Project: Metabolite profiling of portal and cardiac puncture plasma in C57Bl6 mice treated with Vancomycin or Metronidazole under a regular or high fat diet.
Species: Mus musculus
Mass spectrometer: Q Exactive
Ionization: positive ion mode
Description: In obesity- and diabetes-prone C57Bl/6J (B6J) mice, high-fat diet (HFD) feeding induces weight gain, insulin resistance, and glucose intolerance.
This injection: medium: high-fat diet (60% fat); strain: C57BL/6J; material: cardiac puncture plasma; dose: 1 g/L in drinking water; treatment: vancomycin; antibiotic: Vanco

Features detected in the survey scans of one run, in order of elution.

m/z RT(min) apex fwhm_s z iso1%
87.061 6.66 2.7e6 3 - -
87.060 6.66 2.0e6 3 - -
428.371 6.66 1.6e6 3 1 28
195.638 6.66 4.1e5 3 - -
87.171 6.66 3.6e5 3 - -
132.080 6.66 2.5e5 3 - -
778.530 6.66 2.4e5 3 - -
781.550 6.67 2.1e6 3 - -
87.507 6.67 5.0e5 1 - -
87.396 6.68 3.0e6 1 - -
329.313 6.68 2.6e5 2 - -
237.085 6.68 1.8e5 3 - -
798.588 6.69 5.3e5 5 1 44
87.174 6.69 1.5e6 3 - -
742.569 6.69 1.2e6 3 1 50
87.173 6.69 9.3e5 4 - -
787.520 6.69 6.2e5 3 - -
791.617 6.69 5.6e5 3 - -
87.619 6.69 5.3e5 3 - -
87.508 6.70 2.8e6 2 - -
196.646 6.70 6.4e5 3 - -
301.119 6.70 5.5e5 4 - -
87.733 6.70 2.6e5 2 - -
196.897 6.70 2.4e5 3 - -
787.498 6.70 2.3e5 2 - -
159.988 6.70 1.9e5 3 - -
754.530 6.71 3.3e5 9 1 63
771.565 6.71 3.2e5 6 - -
429.315 6.71 3.1e6 3 1 22
84.282 6.71 2.1e6 1 - -
84.507 6.71 6.4e5 2 - -
117.065 6.71 3.8e5 3 - -
87.733 6.71 2.8e5 2 - -
122.096 6.71 2.5e5 4 - -
399.355 6.71 1.9e5 2 - -
790.614 6.72 2.9e6 4 - -
87.622 6.72 5.6e5 4 - -
209.091 6.72 5.7e5 4 - -
716.589 6.72 2.1e5 3 - -
84.059 6.72 2.0e5 4 - -
84.505 6.73 4.8e5 1 - -
771.599 6.73 2.4e5 5 - -
770.561 6.73 6.2e5 6 - -
84.730 6.74 2.1e5 3 - -
761.651 6.74 1.9e5 2 - -
424.339 6.74 1.0e6 3 1 27
84.505 6.75 7.8e5 3 - -
84.617 6.75 5.3e5 5 - -
773.616 6.75 4.3e5 3 - -
770.053 6.75 2.2e5 4 - -
84.507 6.75 2.4e6 3 - -
84.619 6.75 1.1e6 4 - -
84.505 6.75 9.7e5 3 - -
189.639 6.76 8.2e5 4 2 13
270.215 6.76 3.9e5 2 - -
189.889 6.76 3.2e5 5 - -
184.072 6.76 1.4e6 12 - -
760.667 6.76 2.4e5 3 - -
744.584 6.77 2.4e6 4 1 43
744.547 6.77 1.9e6 3 1 42
746.562 6.77 1.4e6 4 1 57
774.628 6.77 2.7e5 6 - -
771.061 6.77 2.0e5 4 - -
761.651 6.77 1.8e5 3 - -
422.323 6.77 1.8e5 2 - -
730.532 6.78 2.5e6 3 1 45
380.253 6.78 2.1e5 5 - -
776.602 6.78 1.8e5 7 - -
84.507 6.78 1.7e6 2 - -
565.358 6.78 2.3e5 3 - -
769.551 6.78 2.2e5 5 - -
84.731 6.78 1.9e5 2 - -
775.631 6.78 1.8e5 4 - -
398.323 6.79 1.0e6 3 1 32
718.568 6.79 7.7e5 3 1 41
748.576 6.79 6.8e5 3 1 53
81.393 6.79 2.3e5 2 - -
81.728 6.79 3.6e5 3 - -
81.727 6.79 1.9e5 3 - -
206.091 6.80 9.5e5 3 - -
81.617 6.80 9.3e5 3 - -
564.355 6.80 7.8e5 3 - -
81.615 6.80 5.6e5 3 - -
716.552 6.80 2.3e5 3 - -
126.021 6.80 2.1e5 8 - -
704.516 6.80 2.1e5 3 1 54
234.097 6.80 7.0e5 3 1 12
232.081 6.80 5.7e5 3 - -
720.547 6.80 5.4e5 3 1 44
774.556 6.81 3.4e5 4 1 43
140.999 6.81 2.4e5 4 - -
793.609 6.81 2.4e5 2 1 47
158.091 6.81 2.6e6 3 1 6
88.075 6.81 4.2e5 3 - -
228.073 6.81 4.1e5 4 - -
254.063 6.81 3.1e5 3 - -
291.129 6.81 2.2e5 2 - -
245.094 6.81 2.1e5 3 - -
768.542 6.81 2.0e5 2 2 51
648.374 6.81 1.3e6 4 1 28
406.187 6.81 4.0e5 2 1 27
653.330 6.81 2.7e5 3 - -
246.077 6.81 2.6e5 9 - -
204.044 6.81 2.5e5 6 - -
706.531 6.82 1.8e6 4 1 46
720.583 6.82 1.4e6 4 1 48
301.282 6.82 1.0e6 3 1 21
427.299 6.82 2.2e5 11 - -
128.130 6.83 1.2e6 1 - -
121.083 6.83 9.2e5 1 - -
173.129 6.83 8.6e5 1 - -
347.139 6.83 6.9e5 4 1 22
371.324 6.83 5.0e5 3 1 27
393.306 6.83 2.9e5 3 1 28
193.096 6.84 8.0e5 4 1 13
272.206 6.84 3.9e5 3 1 19
396.308 6.84 3.7e5 3 1 31
151.096 6.84 3.5e5 12 - -
175.139 6.84 2.4e6 1 - -
144.981 6.84 9.5e5 5 1 6
191.080 6.84 9.4e5 4 1 13
176.069 6.84 3.2e5 4 - -
130.049 6.84 2.6e5 6 - -
252.180 6.84 1.8e5 4 - -
213.062 6.85 5.3e5 4 1 14
369.121 6.85 2.6e5 3 1 26
728.514 6.85 2.0e5 4 1 43
131.048 6.85 5.1e5 3 1 12
210.049 6.86 2.5e6 4 1 9
221.090 6.86 7.5e5 4 1 12
167.082 6.86 3.9e5 3 - -
190.085 6.86 2.8e5 3 - -
149.059 6.86 7.4e5 3 1 12
157.109 6.86 2.3e5 3 - -
103.054 6.86 2.1e5 2 1 11
243.072 6.86 2.1e5 3 - -
101.070 6.86 6.6e5 6 - -
172.123 6.86 2.4e5 3 - -
188.067 6.86 2.2e5 3 - -
384.094 6.86 2.0e5 3 1 14
397.108 6.86 1.9e5 3 1 30
405.158 6.86 1.8e5 3 - -
127.124 6.87 1.0e6 4 - -
776.572 6.87 3.1e5 4 - -
118.064 6.87 2.5e5 9 - -
239.147 6.87 2.2e5 12 - -
139.122 6.87 2.1e5 11 - -
102.127 6.87 2.3e6 2 - -
372.308 6.87 1.4e6 3 1 22
218.099 6.87 1.2e6 4 1 10
130.158 6.87 4.8e5 6 1 12
166.094 6.87 3.2e5 2 - -
370.292 6.88 1.1e6 3 1 23
275.108 6.89 1.8e5 5 - -
88.112 6.89 4.9e5 4 - -
116.143 6.89 2.3e5 4 - -
101.070 6.90 8.0e5 2 - -
128.081 6.90 5.2e5 1 - -
347.147 6.90 8.2e5 3 1 20
173.200 6.90 1.9e5 9 - -
195.122 6.90 5.5e5 34 - -
130.097 6.91 9.3e5 4 - -
87.055 6.91 1.8e5 9 - -
101.070 6.92 9.0e5 5 1 4
173.077 6.92 3.8e5 5 1 9
135.101 6.92 2.5e5 11 - -
128.081 6.92 1.2e6 3 1 6
286.221 6.92 4.1e5 3 1 16
226.950 6.92 3.9e5 4 - -
146.164 6.92 2.7e5 12 1 11
102.127 6.93 2.8e6 4 - -
124.086 6.93 3.6e5 11 1 8
83.060 6.93 3.5e5 11 - -
72.080 6.93 4.3e5 1 - -
158.153 6.94 7.0e5 3 - -
155.009 6.94 4.7e5 3 - -
130.108 6.94 2.8e5 9 - -
368.276 6.94 2.8e5 4 - -
140.999 6.94 2.3e5 8 - -
347.296 6.95 5.1e5 3 1 12
72.080 6.96 2.9e6 2 - -
166.057 6.96 4.8e5 3 - -
274.095 6.96 2.5e5 5 - -
100.075 6.96 2.3e5 35 - -
74.060 6.97 3.0e5 3 - -
226.043 6.97 1.5e6 4 1 14
147.043 6.97 2.9e5 2 - -
294.030 6.97 2.0e5 4 - -
136.075 6.98 3.0e6 3 1 8
194.127 6.98 6.1e5 5 - -
123.043 6.98 5.5e5 3 - -
154.122 6.98 5.5e5 3 - -
119.048 6.98 2.4e5 2 - -
150.127 6.98 1.9e6 4 1 15
391.281 6.98 2.8e5 3 - -
396.183 6.98 2.3e5 2 - -
608.381 6.99 5.5e5 3 1 35
221.091 6.99 2.8e5 3 - -
184.084 6.99 2.0e5 4 - -
613.335 6.99 3.4e5 2 - -
355.719 6.99 2.0e5 3 - -
234.156 7.00 1.3e6 5 1 15
692.399 7.00 9.0e5 4 1 38
697.355 7.00 5.8e5 4 1 51
261.129 7.00 2.3e5 8 - -
163.132 7.00 6.7e5 38 - -
198.184 7.00 4.6e5 38 - -
209.104 7.00 3.1e5 6 - -
140.999 7.00 2.8e5 23 - -
159.986 7.00 1.9e5 3 - -
362.017 7.00 1.9e5 4 - -
102.127 7.01 2.8e6 3 - -
158.963 7.01 1.9e5 3 - -
187.021 7.01 3.2e5 4 - -
355.217 7.02 4.6e5 4 - -
346.703 7.02 2.1e5 2 - -
185.164 7.02 8.7e5 3 1 10
226.950 7.02 7.6e5 5 - -
344.277 7.02 3.3e5 3 - -
229.201 7.02 2.0e5 3 - -
273.252 7.03 2.2e5 3 - -
87.055 7.03 1.8e5 5 - -
90.091 7.03 4.8e5 2 - -
109.075 7.03 1.9e5 3 - -
145.169 7.03 2.0e5 23 - -
217.103 7.04 3.6e5 6 - -
100.111 7.04 2.0e5 13 - -
101.070 7.05 9.0e5 3 - -
139.122 7.05 2.3e5 22 - -
130.085 7.05 7.3e5 1 - -
143.153 7.05 3.8e5 23 1 9
160.107 7.06 7.7e5 2 1 9
90.091 7.06 7.4e5 3 1 7
116.081 7.06 6.1e5 3 1 5
173.077 7.06 5.2e5 4 1 7
111.055 7.06 2.7e5 8 - -
214.140 7.06 1.9e5 3 1 9
158.963 7.06 1.8e5 8 - -
146.979 7.06 3.0e5 22 - -
192.158 7.07 1.5e6 4 1 9
130.086 7.07 9.2e5 2 1 7
144.981 7.07 5.4e5 14 1 7
244.051 7.09 2.1e5 4 - -
237.085 7.10 5.0e5 4 1 14
329.140 7.10 4.1e5 3 1 18
312.038 7.10 3.5e5 5 1 12
482.216 7.10 2.1e5 3 1 29
173.127 7.10 2.1e5 3 1 11
118.097 7.11 3.5e5 4 - -
167.153 7.11 2.4e5 26 - -
116.143 7.12 2.7e5 4 - -
226.081 7.12 2.3e5 4 - -
442.349 7.12 2.1e5 4 - -
397.127 7.12 1.9e5 4 - -
75.099 7.13 1.1e6 3 1 2
797.645 7.14 2.3e5 5 - -
133.031 7.15 9.0e5 1 - -
189.086 7.16 5.5e5 4 1 10
783.630 7.16 7.4e5 5 1 53
104.052 7.16 5.2e5 1 - -
652.406 7.16 3.9e5 4 1 33
130.086 7.16 1.3e6 2 1 7
737.429 7.16 2.6e5 4 1 32
204.044 7.16 2.1e5 3 - -
799.661 7.17 1.1e6 6 - -
130.086 7.17 1.3e6 3 1 7
377.230 7.18 1.1e6 4 2 43
736.426 7.18 6.9e5 4 - -
133.031 7.18 2.9e6 2 1 5
148.042 7.18 2.9e6 4 1 6
194.021 7.18 9.8e5 4 1 5
166.052 7.18 9.5e5 5 - -
104.052 7.18 9.3e5 3 1 6
170.024 7.18 3.7e5 5 - -
771.630 7.18 3.4e5 4 1 54
368.717 7.18 2.9e5 3 2 50
302.194 7.19 3.3e5 4 1 18
316.246 7.20 3.0e5 3 1 21
127.086 7.20 2.8e5 3 - -
344.226 7.20 1.8e5 4 1 22
757.614 7.20 1.4e6 4 1 48
158.099 7.20 3.0e5 5 - -
773.645 7.20 9.7e5 6 - -
273.088 7.20 7.4e5 3 1 11
779.596 7.20 2.0e5 5 1 64
759.629 7.21 1.9e6 5 - -
781.612 7.21 2.9e5 6 - -
188.034 7.21 2.0e5 6 - -
204.044 7.21 1.9e5 7 - -
774.649 7.22 4.6e5 6 1 27
760.633 7.22 9.4e5 5 1 31
727.567 7.22 5.4e5 5 - -
312.038 7.23 2.8e5 5 - -
192.158 7.23 3.8e5 4 - -
745.615 7.23 3.4e5 4 1 44
329.140 7.23 3.1e5 3 1 18
176.065 7.24 3.0e6 4 1 7
133.098 7.24 2.0e5 3 - -
751.565 7.24 3.6e5 4 - -
728.571 7.24 2.6e5 4 - -
729.584 7.24 2.1e6 5 1 48
123.091 7.24 5.7e5 2 - -
364.103 7.24 2.8e5 6 1 18
731.599 7.25 3.1e6 4 1 46
753.580 7.25 4.9e5 4 1 44
314.230 7.25 2.7e5 6 - -
144.981 7.25 3.8e5 8 - -
752.568 7.25 1.9e5 4 - -
173.200 7.26 2.2e5 22 1 8
717.584 7.27 4.2e5 5 1 53
123.091 7.28 9.8e5 4 1 9
78.171 7.28 3.7e5 1 - -
158.963 7.28 1.9e5 6 - -
78.283 7.28 2.3e5 3 - -
161.091 7.29 2.1e5 3 - -
114.091 7.30 1.4e6 4 - -
184.072 7.30 6.7e5 6 1 6
245.221 7.30 3.0e5 3 1 15
78.284 7.31 3.8e5 3 - -
357.233 7.31 2.6e5 4 1 12
236.163 7.31 2.6e5 4 - -
78.173 7.31 9.1e5 4 - -
78.172 7.31 6.5e5 5 - -
86.096 7.32 8.8e5 2 - -
78.283 7.32 2.4e5 5 - -
719.564 7.32 2.6e5 3 1 39
741.523 7.32 2.2e5 4 - -
696.431 7.32 1.9e5 4 1 35
399.243 7.33 1.2e6 3 1 11
780.451 7.33 2.8e5 4 1 47
390.730 7.33 1.9e5 4 2 41
90.976 7.34 1.9e6 1 - -
689.553 7.34 1.8e6 3 1 44
399.745 7.34 4.8e5 3 1 11
785.406 7.34 2.1e5 3 - -
675.537 7.35 4.2e5 3 - -
132.101 7.36 1.4e6 2 - -
91.979 7.36 4.4e5 1 - -
726.051 7.36 3.0e5 2 - -
401.721 7.36 2.5e5 3 2 46
723.534 7.36 1.5e6 2 1 55
793.536 7.36 8.0e5 4 1 43
791.521 7.37 3.1e5 3 1 49
711.534 7.37 1.4e6 2 1 46
779.521 7.37 3.3e5 3 1 25
310.199 7.38 2.5e5 4 - -
226.968 7.38 2.1e5 3 - -
697.519 7.38 8.3e5 3 1 39
122.080 7.38 3.1e5 3 - -
676.540 7.38 2.0e5 3 - -
226.962 7.39 1.5e6 3 - -
90.972 7.39 3.5e5 3 - -
232.114 7.39 2.2e5 3 - -
158.954 7.39 1.8e5 3 - -
736.851 7.39 2.4e6 5 1 11
771.345 7.39 6.3e5 6 - -
85.648 7.39 2.4e5 6 - -
363.927 7.40 2.5e6 6 - -
432.915 7.40 1.2e6 6 - -
704.861 7.40 4.7e5 6 - -
70.540 7.40 3.9e5 6 - -
78.094 7.40 3.3e5 6 - -
635.372 7.40 2.5e5 5 - -
296.941 7.40 4.4e5 6 - -
270.975 7.40 3.7e5 6 - -
277.096 7.40 2.3e5 2 - -
237.073 7.40 1.9e5 4 - -
668.864 7.41 1.4e6 6 1 18
431.914 7.41 3.1e6 6 - -
703.860 7.42 1.3e6 6 - -
105.042 7.42 6.0e5 6 - -
703.358 7.42 5.5e5 6 - -
600.878 7.42 4.2e5 5 - -
70.539 7.42 2.1e5 6 - -
78.092 7.42 2.0e5 6 - -
132.002 7.42 1.7e6 6 - -
185.114 7.42 5.2e5 7 - -
364.928 7.42 9.1e5 6 - -
202.179 7.42 6.3e5 5 - -
92.980 7.42 6.0e5 6 - -
737.352 7.43 7.8e5 5 - -
669.366 7.43 4.2e5 5 - -
101.003 7.43 2.8e5 7 - -
303.036 7.43 2.3e5 3 - -
236.070 7.43 1.7e6 6 - -
135.002 7.43 9.6e5 6 - -
259.073 7.43 3.6e5 3 - -
157.083 7.43 2.4e5 4 - -
108.987 7.43 1.9e5 3 - -
91.979 7.44 1.4e6 7 - -
160.967 7.44 6.5e5 6 - -
304.057 7.45 2.5e5 1 - -
102.127 7.45 2.0e6 2 - -
630.442 7.45 4.7e5 5 - -
608.460 7.45 1.9e5 5 - -
199.989 7.46 2.7e5 7 - -
261.129 7.46 3.3e5 5 - -
411.054 7.46 2.4e5 2 - -
631.445 7.47 1.8e5 2 - -
321.085 7.47 5.3e5 2 - -
